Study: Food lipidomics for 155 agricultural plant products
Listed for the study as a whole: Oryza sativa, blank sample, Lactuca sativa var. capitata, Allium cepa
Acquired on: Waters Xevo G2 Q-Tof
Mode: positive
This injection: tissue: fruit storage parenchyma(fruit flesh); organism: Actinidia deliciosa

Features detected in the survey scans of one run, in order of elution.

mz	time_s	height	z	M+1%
128.105	145	3.4e2	-	-
231.106	145	2.7e2	-	-
170.131	145	6.0e2	-	-
371.108	145	3.6e2	-	-
367.227	145	4.5e2	-	-
183.148	146	4.3e2	-	-
169.133	146	4.0e2	-	-
580.405	146	3.9e2	-	-
285.215	146	4.2e2	-	-
618.440	146	3.1e2	-	-
391.282	147	3.6e2	-	-
301.213	147	2.9e2	-	-
170.128	147	7.9e2	-	-
169.131	147	3.9e2	-	-
271.283	147	2.9e2	-	-
193.036	147	2.6e2	-	-
285.217	149	2.8e2	-	-
199.170	149	4.0e2	-	-
242.979	149	4.0e2	-	-
171.151	149	6.8e2	-	-
371.093	150	4.7e2	-	-
118.087	150	2.4e2	-	-
170.129	150	6.9e2	-	-
341.980	150	2.4e2	-	-
415.961	150	3.4e2	-	-
114.089	150	2.4e2	-	-
114.092	150	3.4e2	-	-
283.275	150	3.2e2	-	-
583.420	151	5.6e2	1	41
565.406	151	2.5e2	-	-
271.274	151	4.3e2	-	-
147.931	152	1.0e3	-	-
181.122	152	2.3e2	-	-
190.959	152	7.6e2	-	-
567.380	152	5.5e2	-	-
190.954	152	7.8e2	-	-
149.931	153	8.1e2	-	-
147.032	153	4.2e2	-	-
199.171	153	3.4e2	-	-
147.931	154	9.9e2	-	-
393.987	154	3.2e2	-	-
149.028	154	2.8e2	-	-
636.424	154	2.6e2	-	-
171.148	154	7.3e2	-	-
602.430	155	8.7e2	-	-
183.144	155	2.2e2	-	-
371.100	155	5.4e2	1	27
301.218	155	2.3e2	-	-
149.023	156	4.2e2	-	-
169.134	156	2.9e2	-	-
271.280	156	3.5e2	-	-
437.969	156	2.4e2	-	-
583.417	157	3.7e2	-	-
129.102	157	2.2e2	-	-
128.109	157	2.7e2	-	-
301.216	157	3.3e2	-	-
567.396	158	5.7e2	-	-
190.954	158	5.5e2	-	-
142.123	158	2.8e2	-	-
409.022	158	2.4e2	-	-
171.140	158	5.2e2	-	-
118.084	158	2.8e2	-	-
149.027	159	3.7e2	-	-
216.022	159	2.6e2	-	-
170.132	159	3.2e2	-	-
391.292	159	4.0e2	-	-
188.959	159	8.3e2	-	-
151.120	159	4.8e2	-	-
149.934	160	7.6e2	-	-
271.273	160	6.1e2	-	-
393.985	160	6.3e2	-	-
114.091	160	4.5e2	-	-
283.224	160	4.9e2	-	-
149.023	160	3.9e2	-	-
125.105	160	3.4e2	-	-
415.961	160	3.0e2	-	-
199.168	161	5.2e2	-	-
111.091	161	3.3e2	-	-
114.094	161	4.4e2	-	-
227.203	162	3.4e2	-	-
169.134	162	5.0e2	-	-
567.383	162	4.5e2	-	-
129.103	162	3.9e2	-	-
328.317	162	7.2e2	-	-
391.283	162	3.5e2	-	-
193.161	162	3.2e2	-	-
328.308	162	4.9e2	-	-
437.970	163	4.9e2	-	-
211.171	163	3.8e2	-	-
217.020	163	3.6e2	-	-
128.109	163	2.9e2	-	-
139.122	163	2.3e2	-	-
445.401	163	3.4e2	-	-
149.927	164	7.5e2	-	-
444.377	164	2.5e2	-	-
544.457	164	2.2e2	-	-
216.021	164	3.3e2	-	-
139.048	164	2.7e2	-	-
566.380	164	9.0e2	-	-
271.269	164	7.3e2	-	-
543.446	164	5.3e2	-	-
111.093	164	3.0e2	-	-
600.426	165	9.9e2	-	-
171.139	165	4.5e2	-	-
207.161	165	2.8e2	-	-
230.990	165	2.8e2	-	-
199.168	165	2.8e2	-	-
543.456	165	3.7e2	-	-
153.132	165	2.9e2	-	-
114.092	165	2.9e2	-	-
328.323	166	7.6e2	-	-
129.104	166	2.7e2	-	-
139.116	166	2.5e2	-	-
147.029	167	2.3e2	-	-
125.105	167	2.7e2	-	-
329.323	167	2.8e2	-	-
437.979	167	2.3e2	-	-
391.281	168	4.7e2	-	-
111.091	168	3.7e2	-	-
283.265	168	3.0e2	-	-
147.937	168	5.7e2	-	-
541.445	168	4.6e2	-	-
139.124	168	2.6e2	-	-
171.144	169	5.5e2	-	-
128.110	169	3.0e2	-	-
566.386	169	8.3e2	-	-
207.159	170	2.6e2	-	-
151.123	170	3.3e2	-	-
190.957	170	8.2e2	-	-
199.178	170	2.5e2	-	-
188.959	171	6.9e2	-	-
149.021	171	5.3e2	-	-
441.377	171	2.6e2	-	-
139.041	171	3.6e2	-	-
190.961	172	8.7e2	-	-
584.420	172	4.1e2	-	-
441.367	172	3.5e2	-	-
211.167	172	3.4e2	-	-
431.381	172	2.6e2	-	-
226.183	172	2.7e2	-	-
111.096	172	3.9e2	-	-
437.973	172	3.3e2	-	-
170.125	173	4.8e2	-	-
125.106	173	2.3e2	-	-
129.106	173	6.4e2	-	-
147.935	173	4.5e2	-	-
688.495	173	4.3e2	-	-
199.169	173	3.8e2	-	-
228.189	174	5.5e2	-	-
125.109	174	2.6e2	-	-
139.125	174	2.4e2	-	-
170.128	174	6.4e2	-	-
147.925	174	5.6e2	-	-
602.430	174	4.1e2	-	-
328.324	174	2.4e2	-	-
188.951	175	3.1e2	-	-
583.410	175	2.3e2	-	-
566.382	175	6.5e2	-	-
147.931	175	9.1e2	-	-
230.988	175	2.3e2	-	-
310.313	176	6.9e2	-	-
183.148	176	2.5e2	-	-
188.958	176	6.2e2	-	-
118.090	176	4.2e2	-	-
170.123	176	3.7e2	-	-
236.998	176	2.5e2	-	-
328.318	177	2.6e2	-	-
142.123	177	2.5e2	-	-
169.133	177	4.6e2	-	-
128.107	177	3.8e2	-	-
129.104	177	3.3e2	-	-
170.130	177	6.3e2	-	-
310.308	177	6.3e2	-	-
824.536	178	2.4e2	-	-
391.282	178	8.1e2	-	-
756.511	178	2.7e2	-	-
170.137	179	3.9e2	-	-
190.959	179	6.9e2	-	-
111.090	179	5.1e2	-	-
167.036	179	3.6e2	-	-
216.015	179	2.9e2	-	-
199.166	179	2.6e2	-	-
171.150	180	4.0e2	-	-
393.982	180	2.7e2	-	-
207.159	180	2.7e2	-	-
169.132	180	4.1e2	-	-
566.394	180	2.7e2	-	-
111.095	181	3.3e2	-	-
171.146	181	8.1e2	-	-
566.373	181	6.8e2	-	-
169.136	181	4.8e2	-	-
199.169	181	4.3e2	-	-
301.210	181	2.6e2	-	-
125.106	182	3.4e2	-	-
279.157	182	8.2e2	-	-
216.024	182	2.7e2	-	-
114.092	182	4.2e2	-	-
449.344	182	2.7e2	-	-
301.216	182	3.0e2	-	-
601.429	183	3.2e2	-	-
